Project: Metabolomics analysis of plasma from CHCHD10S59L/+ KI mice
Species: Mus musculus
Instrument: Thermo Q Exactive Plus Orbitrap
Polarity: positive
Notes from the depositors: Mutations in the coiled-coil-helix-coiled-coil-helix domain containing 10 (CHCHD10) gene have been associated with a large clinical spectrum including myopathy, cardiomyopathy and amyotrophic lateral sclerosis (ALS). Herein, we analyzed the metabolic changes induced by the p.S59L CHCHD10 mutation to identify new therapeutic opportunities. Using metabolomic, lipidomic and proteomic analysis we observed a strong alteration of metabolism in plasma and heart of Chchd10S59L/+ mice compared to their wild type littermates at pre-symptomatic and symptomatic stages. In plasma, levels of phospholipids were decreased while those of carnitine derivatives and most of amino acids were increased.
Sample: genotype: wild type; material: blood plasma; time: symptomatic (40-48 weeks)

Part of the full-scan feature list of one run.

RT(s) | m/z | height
88 | 349.211 | 3.0e6
88 | 128.071 | 1.9e6
88 | 143.107 | 6.6e6
89 | 160.134 | 3.2e7
89 | 231.105 | 2.7e7
90 | 167.107 | 5.5e6
90 | 180.066 | 3.8e6
91 | 105.034 | 4.6e6
91 | 116.071 | 3.0e6
92 | 370.307 | 9.9e6
93 | 222.069 | 6.6e6
93 | 205.042 | 3.0e6
94 | 356.292 | 2.9e6
94 | 114.092 | 3.9e6
95 | 297.218 | 5.6e6
96 | 220.118 | 4.4e6
97 | 146.118 | 2.2e6
97 | 242.139 | 3.4e6
97 | 325.213 | 3.2e6
98 | 343.260 | 5.2e6
98 | 478.365 | 3.5e6
99 | 313.213 | 1.9e6
99 | 323.234 | 1.8e7
99 | 329.244 | 5.1e6
99 | 184.134 | 3.0e6
99 | 135.081 | 2.2e6
99 | 146.060 | 2.2e7
99 | 357.239 | 9.6e6
99 | 201.160 | 6.4e6
99 | 287.197 | 2.7e6
99 | 306.207 | 2.2e6
100 | 116.071 | 3.1e6
100 | 175.087 | 6.6e6
101 | 113.035 | 6.7e6
101 | 254.095 | 6.6e6
102 | 123.056 | 5.1e7
102 | 228.124 | 1.8e6
105 | 159.052 | 2.5e6
106 | 139.076 | 3.1e6
106 | 156.102 | 1.5e7
107 | 97.065 | 2.3e6
108 | 186.113 | 4.1e6
110 | 282.280 | 3.0e7
110 | 170.118 | 1.1e7
110 | 325.249 | 8.4e6
110 | 296.259 | 8.4e6
110 | 256.264 | 4.1e6
110 | 280.264 | 4.0e6
110 | 142.123 | 2.5e6
110 | 485.291 | 2.2e6
110 | 188.129 | 2.1e6
110 | 284.295 | 1.9e6
112 | 296.259 | 6.3e6
112 | 153.066 | 5.2e6
112 | 326.379 | 9.9e6
113 | 122.097 | 4.5e6
113 | 446.055 | 2.7e6
113 | 444.058 | 2.2e6
113 | 499.058 | 2.0e6
113 | 713.070 | 1.9e6
113 | 121.040 | 7.9e6
113 | 139.051 | 4.1e6
114 | 340.048 | 2.3e6
114 | 338.051 | 2.8e6
115 | 296.259 | 4.4e6
116 | 195.123 | 3.8e6
116 | 61.041 | 1.1e8
117 | 240.079 | 1.6e7
117 | 226.144 | 1.9e6
118 | 172.097 | 3.4e6
118 | 283.176 | 2.1e6
118 | 325.249 | 4.9e6
119 | 296.259 | 2.0e6
121 | 139.050 | 1.3e7
122 | 172.133 | 6.7e6
122 | 155.107 | 2.6e6
123 | 109.102 | 4.1e6
123 | 215.159 | 6.4e6
123 | 137.096 | 2.3e6
124 | 154.123 | 3.5e7
124 | 197.129 | 7.7e6
124 | 199.181 | 2.8e6
124 | 171.149 | 8.4e7
124 | 214.155 | 6.0e7
125 | 136.112 | 1.9e6
127 | 239.149 | 8.8e6
130 | 176.129 | 6.1e6
130 | 158.118 | 5.4e6
131 | 141.091 | 8.9e6
131 | 97.065 | 2.4e6
132 | 170.118 | 6.5e6
132 | 137.046 | 9.5e6
133 | 282.280 | 1.3e7
133 | 325.249 | 6.2e6
133 | 296.259 | 5.8e6
133 | 280.264 | 2.3e6
133 | 256.264 | 2.1e6
133 | 153.066 | 2.0e7
133 | 154.050 | 7.5e6
133 | 136.040 | 4.8e6
